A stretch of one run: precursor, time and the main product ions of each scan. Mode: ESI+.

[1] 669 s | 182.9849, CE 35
m_z <- c(141.8597)
height <- c(100)

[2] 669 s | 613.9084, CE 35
m_z <- c(356.2229, 500.7137, 517.0235, 568.0355, 596.1454, 597.4194)
height <- c(27, 25, 44, 100, 25, 81)

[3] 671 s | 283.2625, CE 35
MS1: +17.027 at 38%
m_z <- c(94.9971, 108.9743, 121.0471, 123.0606, 135.1128, 149.0055, 163.1059, 247.2339, 265.2123, 267.1877)
height <- c(8, 10, 11, 7, 19, 9, 7, 39, 100, 12)

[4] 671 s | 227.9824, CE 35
m_z <- c(186.8289, 207.0869, 209.0243, 210.0462)
height <- c(100, 3, 7, 8)

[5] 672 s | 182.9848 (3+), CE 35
m_z <- c(141.9500, 165.0710)
height <- c(100, 4)

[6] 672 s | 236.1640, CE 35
m_z <- c(151.0928, 166.0058, 180.1284, 221.1434)
height <- c(10, 100, 3, 4)

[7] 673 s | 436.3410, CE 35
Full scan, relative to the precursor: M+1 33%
m_z <- c(391.0212)
height <- c(100)

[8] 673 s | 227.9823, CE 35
m_z <- c(186.9586, 191.0884, 209.1219, 210.0556)
height <- c(100, 5, 6, 3)

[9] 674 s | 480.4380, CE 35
m_z <- c(307.1142, 420.2913, 421.3866, 434.7397, 438.7587, 439.9232, 461.8810, 462.9763)
height <- c(78, 87, 56, 28, 69, 62, 100, 69)

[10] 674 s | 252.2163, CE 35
m_z <- c(151.0067, 207.0429, 211.0227, 229.0587, 233.9758, 235.0392)
height <- c(6, 100, 36, 6, 26, 6)

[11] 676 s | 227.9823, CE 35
m_z <- c(186.8279, 209.1163, 210.1319)
height <- c(100, 6, 4)

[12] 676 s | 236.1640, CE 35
m_z <- c(151.0633, 166.0094, 180.1412, 221.0173)
height <- c(8, 100, 4, 3)

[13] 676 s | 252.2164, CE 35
m_z <- c(151.0373, 207.0904, 211.0397, 223.9945, 228.8665, 233.9832, 236.1315)
height <- c(6, 100, 19, 3, 4, 29, 4)

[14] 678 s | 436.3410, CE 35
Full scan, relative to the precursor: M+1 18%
m_z <- c(390.9951)
height <- c(100)

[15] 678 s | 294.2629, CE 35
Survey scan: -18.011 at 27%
m_z <- c(249.1167, 276.0048)
height <- c(100, 4)

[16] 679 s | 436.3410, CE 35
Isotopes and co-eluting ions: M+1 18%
m_z <- c(390.8416, 392.0756, 396.1356)
height <- c(8, 100, 4)

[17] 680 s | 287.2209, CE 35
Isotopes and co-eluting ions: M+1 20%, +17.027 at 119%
m_z <- c(123.0190, 175.0297, 177.1805, 198.9929, 225.0218, 226.9311, 240.9569, 269.0898, 269.9741, 271.0349)
height <- c(16, 48, 23, 50, 62, 18, 14, 100, 40, 18)

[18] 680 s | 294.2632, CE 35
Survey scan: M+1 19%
m_z <- c(249.1520, 252.9536, 275.9538)
height <- c(100, 4, 4)

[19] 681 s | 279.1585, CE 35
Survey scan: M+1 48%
m_z <- c(149.0266, 166.9537, 204.8654, 221.2632, 233.1778, 243.2562, 260.9527)
height <- c(42, 8, 100, 5, 4, 4, 9)

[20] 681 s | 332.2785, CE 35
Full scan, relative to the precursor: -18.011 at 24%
m_z <- c(226.1652, 252.1037, 253.1580, 256.0195, 269.0402, 273.0559, 285.9515, 290.8343, 313.9417, 314.7449)
height <- c(6, 13, 10, 23, 6, 8, 7, 51, 100, 22)

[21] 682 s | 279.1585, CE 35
m_z <- c(149.0023, 166.9267, 204.9452, 232.9576, 237.8067, 242.9720, 251.8950, 255.7703, 261.1403, 262.0170)
height <- c(31, 10, 100, 10, 25, 6, 3, 4, 18, 4)

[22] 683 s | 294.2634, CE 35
m_z <- c(248.9819, 275.8575)
height <- c(100, 3)

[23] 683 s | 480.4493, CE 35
m_z <- c(347.1541, 383.1073, 406.7697, 438.7760, 450.5392, 453.0677, 461.9586, 463.4135, 473.0555)
height <- c(33, 44, 31, 33, 42, 38, 100, 56, 25)

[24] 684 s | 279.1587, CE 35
m_z <- c(148.9008, 166.9576, 204.8529, 221.2595, 237.7856, 261.0077)
height <- c(28, 4, 100, 4, 16, 9)

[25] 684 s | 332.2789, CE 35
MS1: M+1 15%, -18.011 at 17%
m_z <- c(223.0137, 254.8511, 269.1130, 273.1259, 287.2078, 290.7437, 297.1344, 313.9331, 314.8671, 316.7554)
height <- c(14, 9, 15, 15, 30, 77, 10, 100, 37, 13)

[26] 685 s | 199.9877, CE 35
m_z <- c(158.9121, 181.9762, 182.9783)
height <- c(100, 3, 9)

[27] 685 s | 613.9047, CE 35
m_z <- c(355.9879, 357.2328, 358.1425, 508.7473, 539.2162, 572.7457, 596.0844)
height <- c(27, 23, 100, 43, 14, 21, 21)

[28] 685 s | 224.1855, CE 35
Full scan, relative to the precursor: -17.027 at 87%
m_z <- c(178.0303, 182.9357, 200.8258, 203.9550, 206.1759, 207.0793, 208.1224, 210.1258)
height <- c(4, 100, 4, 4, 7, 86, 26, 3)

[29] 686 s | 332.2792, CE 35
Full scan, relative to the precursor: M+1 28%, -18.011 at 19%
m_z <- c(220.1370, 222.2377, 254.7582, 268.9091, 272.8959, 286.0254, 291.0673, 304.9304, 313.9023, 314.9155)
height <- c(12, 9, 12, 14, 9, 27, 52, 12, 100, 23)

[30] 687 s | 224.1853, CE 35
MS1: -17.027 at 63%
m_z <- c(177.9878, 182.8792, 200.8095, 205.9858, 207.0430, 208.0837)
height <- c(4, 100, 5, 3, 84, 26)

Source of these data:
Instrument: LTQ-FT (Thermo Fisher Scientific)
Run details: blank or medium control
Study: LC-MS analysis of parsley
